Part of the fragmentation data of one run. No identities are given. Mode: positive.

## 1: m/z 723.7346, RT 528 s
- 663.453 (100)
- 723.731 (61)
- 370.355 (59)
- 369.353 (45)
- 607.396 (27)
- 688.563 (17)
- 495.262 (17)
- 706.507 (15)
- 551.328 (13)
- 88.114 (13)
- 59.062 (9)
- 618.600 (8)
- 706.590 (7)
- 636.635 (5)

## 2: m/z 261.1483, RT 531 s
- 98.979 (100)
- 159.005 (62)
- 261.148 (34)
- 139.997 (17)
- 160.031 (9)

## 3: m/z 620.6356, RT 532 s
- 620.633 (100)
- 602.627 (23)
- 266.288 (16)
- 602.591 (5)
- 354.367 (4)
- 284.292 (3)
- 354.379 (2)
- 525.213 (1)

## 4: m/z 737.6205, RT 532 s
- 88.113 (100)
- 264.266 (48)
- 579.534 (24)
- 720.523 (21)
- 59.062 (19)
- 632.626 (16)
- 632.661 (16)
- 614.609 (15)
- 632.644 (12)
- 579.559 (11)
- 677.494 (8)
- 632.609 (8)

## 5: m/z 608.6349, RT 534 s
- 608.633 (100)
- 268.299 (18)
- 590.634 (17)
- 590.613 (8)
- 340.354 (7)
- 591.617 (5)
- 313.147 (4)
- 496.284 (2)
- 286.315 (1)
- 286.302 (1)
- 268.278 (1)
- 267.266 (1)
- 591.366 (1)
- 589.727 (1)

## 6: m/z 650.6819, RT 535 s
- 632.634 (100)
- 264.269 (42)
- 614.623 (14)
- 282.279 (7)
- 252.269 (4)

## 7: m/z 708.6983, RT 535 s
- 708.695 (100)
- 411.349 (14)
- 409.333 (14)
- 59.063 (12)
- 575.505 (11)
- 435.348 (9)
- 603.538 (7)
- 463.380 (5)
- 632.635 (5)
- 491.411 (5)
- 547.473 (4)
- 437.366 (3)
- 519.443 (3)
- 663.458 (2)

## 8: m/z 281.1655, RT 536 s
- 151.028 (100)
- 150.026 (74)
- 149.022 (65)
- 281.164 (24)
- 207.092 (18)
- 122.033 (6)
- 206.088 (5)
- 205.085 (4)

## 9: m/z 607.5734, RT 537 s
- 607.568 (100)
- 495.269 (8)
- 589.609 (4)
- 572.475 (4)
- 551.323 (2)

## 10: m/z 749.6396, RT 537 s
- 749.632 (100)
- 632.624 (9)
- 632.646 (8)
- 59.063 (6)
- 264.265 (5)
- 433.364 (3)
- 650.661 (3)
- 650.625 (2)
- 432.340 (2)
- 650.688 (2)
- 433.341 (1)
- 614.636 (1)
- 184.074 (1)
- 650.643 (1)

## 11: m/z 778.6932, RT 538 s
- 743.611 (100)
- 575.505 (61)
- 473.332 (27)
- 549.483 (25)
- 761.623 (19)
- 547.468 (11)
- 725.588 (9)
- 221.042 (9)
- 467.399 (8)
- 725.615 (7)
- 521.427 (5)
- 491.324 (5)
- 88.115 (4)

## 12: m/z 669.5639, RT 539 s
- 669.561 (100)
- 369.349 (64)
- 634.592 (13)
- 301.216 (6)
- 367.336 (4)
- 161.131 (3)

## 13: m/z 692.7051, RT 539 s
- 414.271 (100)
- 413.266 (65)
- 692.708 (53)
- 301.140 (36)
- 302.150 (25)
- 59.063 (7)
- 657.562 (7)
- 674.658 (5)
- 577.518 (5)

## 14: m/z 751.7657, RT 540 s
- 751.763 (100)
- 710.396 (54)
- 710.367 (40)
- 88.114 (31)
- 102.128 (16)
- 632.639 (8)
- 709.389 (5)
- 652.655 (5)
- 650.664 (5)
- 89.114 (3)
- 646.643 (3)
- 749.405 (3)
- 711.423 (3)
- 632.659 (3)

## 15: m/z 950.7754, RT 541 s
- 950.768 (100)
- 672.627 (46)
- 868.692 (8)
- 915.762 (7)
- 915.715 (4)
- 892.694 (4)
- 301.133 (3)
- 933.773 (2)
- 605.546 (2)

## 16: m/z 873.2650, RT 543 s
- 873.270 (100)
- 184.072 (8)
- 855.724 (6)
- 786.609 (6)
- 688.618 (4)
- 687.627 (4)
- 815.698 (3)
- 59.063 (3)
- 185.075 (2)
- 814.586 (2)
- 575.493 (2)
- 856.729 (2)
- 573.450 (2)
- 837.702 (2)

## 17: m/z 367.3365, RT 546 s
- 88.113 (100)
- 367.335 (74)
- 89.116 (36)

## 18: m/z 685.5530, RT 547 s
- 468.413 (100)
- 440.382 (58)
- 467.410 (47)
- 439.380 (33)
- 496.443 (25)
- 412.348 (15)
- 411.346 (12)
- 495.444 (8)
- 317.207 (6)
- 524.474 (4)

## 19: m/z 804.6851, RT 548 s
- 804.685 (100)
- 414.271 (19)
- 413.267 (17)
- 184.074 (9)
- 621.478 (4)
- 745.485 (4)
- 573.492 (2)
- 301.132 (1)
- 575.505 (1)
- 787.646 (1)
- 493.406 (1)

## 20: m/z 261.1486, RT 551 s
- 98.975 (100)
- 159.035 (42)
- 200.990 (36)
- 158.995 (32)
- 139.998 (30)
- 99.980 (13)
- 160.041 (11)

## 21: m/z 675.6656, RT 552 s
- 640.629 (100)
- 360.352 (22)
- 675.666 (14)

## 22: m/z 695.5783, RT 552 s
- 580.538 (100)
- 695.576 (84)
- 369.351 (18)
- 327.239 (4)

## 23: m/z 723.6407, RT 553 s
- 723.633 (100)
- 663.454 (24)
- 59.063 (8)
- 495.266 (2)
- 607.401 (2)
- 369.344 (1)
- 551.341 (1)
- 607.354 (1)

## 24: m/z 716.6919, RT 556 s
- 716.693 (100)
- 59.063 (19)
- 282.275 (1)

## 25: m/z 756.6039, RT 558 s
- 756.606 (100)
- 696.585 (23)
- 337.241 (14)
- 184.074 (2)
- 397.286 (2)
- 636.531 (2)
- 416.300 (1)
- 754.161 (1)

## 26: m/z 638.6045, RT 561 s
- 621.309 (100)
- 620.662 (55)
- 509.185 (22)
- 269.303 (17)
- 268.298 (15)
- 565.250 (15)
- 603.536 (15)
- 369.391 (8)
- 270.307 (8)
- 621.626 (8)
- 370.391 (5)
- 339.291 (5)
- 453.114 (5)

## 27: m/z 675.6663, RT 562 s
- 640.629 (100)
- 360.352 (15)
- 675.665 (14)

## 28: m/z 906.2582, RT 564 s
- 906.259 (100)
- 429.089 (14)
- 355.071 (9)
- 341.017 (4)
- 603.535 (3)
- 221.083 (2)
- 281.051 (2)
- 184.071 (2)
- 577.516 (2)
- 623.495 (2)
- 503.109 (2)
- 578.518 (1)
- 649.515 (1)
- 870.758 (1)

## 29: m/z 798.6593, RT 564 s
- 798.657 (100)
- 575.503 (38)
- 501.393 (10)
- 391.280 (8)
- 525.390 (7)
- 527.405 (3)
- 525.409 (3)
- 184.071 (2)
- 149.022 (2)
- 161.135 (2)
- 167.038 (2)

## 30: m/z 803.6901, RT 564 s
- 803.682 (100)
- 413.265 (85)
- 59.063 (4)

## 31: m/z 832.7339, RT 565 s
- 521.457 (100)
- 815.677 (34)
- 575.505 (29)
- 549.490 (17)
- 601.522 (15)
- 573.484 (9)
- 649.504 (9)
- 773.490 (9)
- 523.463 (8)
- 577.523 (8)
- 603.513 (7)
- 88.112 (6)
- 184.073 (5)
- 603.551 (4)

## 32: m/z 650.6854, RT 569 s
- 650.679 (100)
- 632.660 (37)
- 282.315 (12)
- 264.270 (7)
- 301.134 (7)
- 633.654 (5)
- 268.295 (5)
- 633.633 (4)
- 282.281 (3)
- 633.676 (2)
- 382.417 (2)
- 314.344 (2)

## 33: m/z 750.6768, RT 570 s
- 88.112 (100)
- 549.485 (90)
- 477.389 (33)
- 493.427 (21)
- 451.372 (20)
- 479.411 (19)
- 505.434 (16)
- 453.384 (14)
- 577.515 (10)
- 521.453 (10)
- 535.463 (10)
- 575.507 (9)
- 491.416 (7)
- 589.533 (6)

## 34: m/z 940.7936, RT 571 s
- 940.787 (100)
- 905.760 (58)
- 603.533 (25)
- 623.503 (9)
- 577.517 (9)
- 923.755 (6)
- 621.491 (6)
- 285.221 (4)
- 625.519 (3)

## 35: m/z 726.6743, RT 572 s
- 726.672 (100)
- 509.461 (13)
- 467.413 (11)
- 481.421 (8)
- 453.387 (7)
- 685.438 (6)
- 537.490 (4)
- 551.510 (4)
- 724.380 (3)
- 88.113 (3)
- 439.371 (2)
- 691.653 (2)
- 667.477 (2)
- 495.472 (2)

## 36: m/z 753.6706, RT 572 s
- 59.060 (100)
- 454.405 (56)
- 480.399 (38)
- 694.516 (34)
- 467.404 (28)
- 549.466 (20)
- 537.480 (20)
- 453.396 (19)
- 89.109 (16)
- 88.110 (12)
- 570.506 (10)
- 549.483 (10)

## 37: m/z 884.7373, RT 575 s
- 884.746 (100)
- 575.503 (39)
- 573.486 (18)
- 867.712 (11)
- 601.516 (2)
- 611.467 (2)
- 599.507 (2)
- 600.512 (2)
- 625.531 (2)

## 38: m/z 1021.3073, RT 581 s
- 1021.305 (100)
- 1003.853 (5)
- 59.061 (2)
- 1002.862 (2)
- 822.658 (1)
- 239.238 (1)
- 264.267 (1)
- 184.077 (1)
- 1002.919 (1)

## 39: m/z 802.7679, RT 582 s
- 784.751 (100)
- 802.774 (65)
- 184.071 (30)
- 601.530 (26)
- 522.524 (24)
- 481.428 (23)
- 503.405 (16)
- 264.266 (16)
- 557.463 (13)
- 535.482 (13)
- 573.505 (12)
- 505.426 (12)
- 575.499 (10)
- 543.435 (10)

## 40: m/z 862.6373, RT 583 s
- 862.647 (100)
- 550.491 (41)
- 551.497 (40)
- 845.721 (22)
- 549.487 (18)
- 577.516 (9)
- 575.503 (7)
- 603.529 (5)
- 589.483 (5)
- 578.531 (5)
- 579.538 (4)
- 553.505 (3)
- 576.501 (3)
- 579.509 (2)

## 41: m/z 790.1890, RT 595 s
- 184.070 (100)
- 605.564 (42)
- 604.549 (28)
- 519.461 (13)

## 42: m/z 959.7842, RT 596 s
- 959.792 (100)
- 899.694 (14)
- 901.724 (9)
- 874.690 (8)
- 59.062 (3)
- 872.712 (3)
- 899.643 (3)
- 900.687 (1)
- 872.750 (1)
- 664.441 (1)
- 874.737 (1)
- 900.642 (1)
- 899.524 (1)
- 877.715 (1)

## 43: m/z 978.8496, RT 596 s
- 102.130 (100)
- 925.791 (59)
- 943.795 (43)
- 943.836 (29)
- 961.852 (15)
- 896.702 (14)

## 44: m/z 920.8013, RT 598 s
- 599.505 (100)
- 623.505 (75)
- 903.747 (68)
- 625.518 (23)
- 573.487 (23)
- 649.520 (20)
- 601.520 (18)
- 621.487 (13)
- 597.490 (12)
- 337.275 (11)
- 287.238 (7)
- 885.737 (6)
- 575.503 (6)
- 917.832 (5)

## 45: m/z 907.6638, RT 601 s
- 849.691 (100)
- 562.492 (59)
- 561.487 (34)
- 890.726 (21)
- 889.830 (19)
- 648.506 (15)
- 610.481 (15)
- 889.797 (14)
- 825.697 (12)
- 890.761 (7)
- 609.512 (5)
- 311.232 (5)
- 650.530 (5)
- 904.877 (5)

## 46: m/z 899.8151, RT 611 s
- 602.523 (100)
- 600.507 (67)
- 882.763 (63)
- 601.519 (55)
- 599.504 (35)
- 577.511 (22)
- 578.514 (17)
- 576.508 (14)
- 604.534 (9)
- 626.516 (7)
- 625.514 (6)
- 864.753 (6)
- 603.535 (4)

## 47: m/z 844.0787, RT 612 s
- 571.471 (100)
- 599.508 (55)
- 573.474 (53)
- 786.614 (47)
- 601.523 (41)
- 548.470 (20)
- 825.805 (16)
- 184.065 (15)

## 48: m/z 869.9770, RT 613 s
- 782.573 (100)
- 523.455 (73)
- 573.491 (66)
- 599.491 (61)
- 549.486 (58)
- 597.490 (57)
- 551.516 (48)
- 268.272 (41)
- 595.514 (40)
- 623.547 (31)
- 496.432 (31)
- 624.531 (27)
- 569.442 (26)
- 853.727 (24)

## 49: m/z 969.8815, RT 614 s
- 969.869 (100)
- 88.113 (20)
- 576.512 (2)
- 89.116 (2)
- 600.506 (1)
- 575.495 (1)

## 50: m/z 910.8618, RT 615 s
- 892.849 (100)
- 893.762 (34)
- 589.517 (34)
- 611.507 (15)
- 612.609 (15)
- 563.503 (13)
- 613.522 (12)
- 264.270 (11)
- 651.539 (10)
- 625.519 (10)
- 637.517 (10)
- 601.519 (9)
- 623.506 (6)
- 587.503 (5)

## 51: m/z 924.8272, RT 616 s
- 907.771 (100)
- 627.533 (76)
- 625.515 (53)
- 603.527 (45)
- 601.518 (41)
- 602.525 (40)
- 577.514 (40)
- 576.507 (33)
- 599.499 (27)
- 578.523 (26)
- 651.524 (24)
- 605.540 (23)
- 624.505 (23)
- 579.523 (22)

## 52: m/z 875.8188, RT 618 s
- 576.507 (100)
- 602.521 (87)
- 578.521 (83)
- 577.515 (62)
- 575.501 (61)
- 601.515 (59)
- 858.758 (52)
- 579.526 (24)
- 604.536 (23)
- 580.529 (19)
- 600.505 (18)
- 603.526 (15)
- 574.491 (11)
- 840.748 (8)

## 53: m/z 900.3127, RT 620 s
- 601.518 (100)
- 600.507 (83)
- 602.523 (83)
- 882.766 (72)
- 578.523 (62)
- 603.534 (58)
- 604.540 (48)
- 626.523 (47)
- 577.520 (42)
- 599.505 (41)
- 883.768 (36)
- 576.506 (26)
- 900.315 (22)
- 625.518 (20)

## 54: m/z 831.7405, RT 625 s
- 831.752 (100)
- 575.506 (42)
- 813.728 (31)
- 551.492 (27)
- 551.510 (18)
- 577.522 (17)
- 549.504 (8)
- 549.471 (7)
- 575.478 (6)
- 575.550 (6)
- 313.282 (3)

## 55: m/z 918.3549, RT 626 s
- 613.891 (100)
- 918.351 (78)
- 614.898 (22)
- 612.887 (21)

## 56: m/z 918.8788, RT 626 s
- 613.893 (100)
- 614.897 (51)
- 612.888 (10)

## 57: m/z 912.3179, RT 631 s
- 912.311 (100)
- 894.865 (33)
- 608.860 (18)
- 609.869 (16)
- 591.532 (15)
- 607.854 (12)
- 610.875 (11)
- 611.882 (10)
- 612.892 (6)
- 613.515 (5)
- 905.758 (5)
- 614.619 (5)
- 895.782 (4)
- 625.518 (3)

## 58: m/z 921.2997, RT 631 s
- 921.302 (100)
- 615.903 (10)
- 616.903 (8)
- 614.894 (6)
- 88.113 (5)
- 577.524 (2)
- 613.885 (1)
- 902.919 (1)
- 640.656 (1)
- 902.876 (1)

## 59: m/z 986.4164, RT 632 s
- 986.411 (100)
- 102.128 (14)
- 88.112 (10)
- 89.113 (3)
- 104.070 (1)

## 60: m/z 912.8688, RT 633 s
- 894.864 (100)
- 591.532 (89)
- 632.633 (61)
- 895.782 (36)
- 565.521 (26)
- 613.517 (23)
- 630.618 (22)
- 625.517 (21)
- 830.729 (20)
- 615.533 (18)
- 264.269 (18)
- 614.620 (16)
- 627.538 (15)
- 599.494 (15)

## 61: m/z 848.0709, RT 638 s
- 550.503 (100)
- 576.498 (84)
- 575.517 (73)
- 548.473 (69)
- 573.508 (54)
- 549.491 (40)
- 573.477 (36)
- 602.525 (27)
- 830.830 (26)
- 576.533 (26)
- 551.497 (21)
- 591.548 (21)
- 574.491 (18)
- 552.528 (17)

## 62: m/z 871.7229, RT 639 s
- 871.733 (100)
- 615.622 (12)
- 264.268 (11)
- 265.270 (6)
- 614.629 (5)
- 574.496 (2)
- 854.714 (2)
- 575.505 (2)
- 686.629 (2)
- 615.649 (1)
- 184.068 (1)
- 600.487 (1)
- 599.534 (1)
- 587.604 (1)

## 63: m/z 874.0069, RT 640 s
- 576.495 (100)
- 602.519 (45)
- 856.723 (43)
- 599.490 (28)
- 184.073 (27)
- 600.518 (26)
- 575.492 (25)
- 574.494 (25)
- 600.482 (23)
- 856.761 (22)
- 578.517 (19)
- 599.526 (19)
- 856.861 (17)
- 856.799 (14)

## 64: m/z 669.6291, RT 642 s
- 371.359 (100)
- 370.355 (88)
- 669.627 (73)
- 372.363 (46)
- 369.352 (25)

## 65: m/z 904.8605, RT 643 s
- 605.544 (100)
- 604.539 (68)
- 603.532 (62)
- 607.559 (34)
- 602.523 (31)
- 606.554 (26)
- 887.796 (16)
- 631.562 (13)
- 601.518 (8)
- 575.504 (6)
- 577.516 (5)

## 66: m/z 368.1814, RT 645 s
- 88.114 (100)
- 89.118 (66)
- 259.235 (21)
- 199.962 (19)
- 102.127 (13)
- 90.122 (12)
- 287.271 (11)
- 247.252 (10)

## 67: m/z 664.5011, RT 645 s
- 608.394 (100)
- 369.350 (78)
- 552.338 (41)
- 369.371 (24)
- 496.270 (18)
- 608.417 (9)
- 551.325 (4)

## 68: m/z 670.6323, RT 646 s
- 371.360 (100)
- 372.363 (84)
- 670.630 (76)
- 370.357 (53)
- 369.353 (32)
- 373.356 (23)
- 372.386 (11)
- 370.383 (5)
- 370.177 (5)
- 303.234 (5)
- 165.168 (5)

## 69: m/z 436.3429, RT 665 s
- 436.339 (100)
- 149.023 (43)
- 391.294 (38)
- 391.279 (37)
- 261.046 (19)
- 279.162 (11)
- 377.139 (9)
- 167.041 (8)
- 377.118 (6)
- 261.033 (5)

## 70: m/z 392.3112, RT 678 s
- 149.023 (100)
- 150.026 (49)
- 167.033 (15)
- 280.163 (8)
- 168.037 (6)
- 279.158 (5)

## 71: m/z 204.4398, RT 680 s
- 169.967 (100)
- 127.957 (56)
- 186.993 (48)
- 123.080 (24)
- 169.082 (22)
- 85.945 (18)
- 102.967 (16)
- 141.085 (15)
- 81.074 (14)
- 67.057 (10)
- 103.954 (10)
- 187.975 (9)
- 187.092 (8)
- 151.075 (8)

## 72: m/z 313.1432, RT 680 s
- 149.024 (100)
- 91.054 (69)
- 313.140 (28)
- 205.083 (25)
- 269.033 (9)
- 239.074 (8)
- 105.029 (7)
- 65.045 (5)
- 253.210 (4)
- 245.218 (4)

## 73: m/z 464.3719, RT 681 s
- 74.099 (100)
- 447.112 (17)
- 343.009 (11)
- 147.062 (10)
- 431.106 (8)

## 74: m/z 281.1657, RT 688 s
- 151.029 (100)
- 150.026 (82)
- 149.024 (59)
- 281.166 (26)
- 207.090 (18)
- 206.088 (10)
- 121.027 (6)

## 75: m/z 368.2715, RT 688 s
- 88.113 (100)
- 368.271 (73)
- 89.114 (47)
- 90.119 (8)
- 351.239 (7)
- 199.971 (6)

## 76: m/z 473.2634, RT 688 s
- 473.264 (100)
- 413.273 (29)
- 59.063 (15)
- 413.250 (9)
- 388.086 (6)
- 88.110 (6)

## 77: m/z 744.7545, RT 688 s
- 727.726 (100)
- 447.486 (85)
- 744.747 (79)
- 184.073 (46)
- 279.243 (5)

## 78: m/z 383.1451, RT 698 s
- 301.142 (100)
- 383.146 (12)

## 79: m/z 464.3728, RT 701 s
- 464.373 (100)
- 74.098 (62)
- 447.119 (7)
- 343.018 (6)
- 431.085 (6)
- 429.090 (5)
- 447.484 (3)
- 429.368 (3)
- 429.400 (3)

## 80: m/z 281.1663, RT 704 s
- 151.028 (100)
- 150.026 (79)
- 149.023 (62)
- 281.166 (28)
- 207.092 (20)
- 206.088 (9)
- 121.028 (4)

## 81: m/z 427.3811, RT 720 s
- 383.184 (100)
- 185.115 (78)
- 344.985 (73)
- 105.029 (57)
- 149.017 (43)
- 262.979 (27)
- 139.108 (22)
- 315.260 (21)
- 341.121 (20)
- 203.124 (17)
- 323.017 (16)
- 315.241 (16)
- 301.144 (16)
- 324.325 (15)

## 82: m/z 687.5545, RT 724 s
- 687.558 (100)
- 392.287 (13)
- 391.284 (10)
- 149.023 (6)
- 279.159 (5)
- 280.163 (3)
- 319.225 (2)
- 167.035 (1)
- 150.025 (1)
- 205.087 (1)
- 261.147 (1)

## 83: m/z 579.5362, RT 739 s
- 301.141 (100)
- 579.536 (15)

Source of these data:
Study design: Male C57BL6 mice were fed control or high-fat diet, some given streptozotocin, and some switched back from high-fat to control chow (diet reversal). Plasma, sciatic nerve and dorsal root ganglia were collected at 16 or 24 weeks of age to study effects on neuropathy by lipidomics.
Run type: pooled QC
Project: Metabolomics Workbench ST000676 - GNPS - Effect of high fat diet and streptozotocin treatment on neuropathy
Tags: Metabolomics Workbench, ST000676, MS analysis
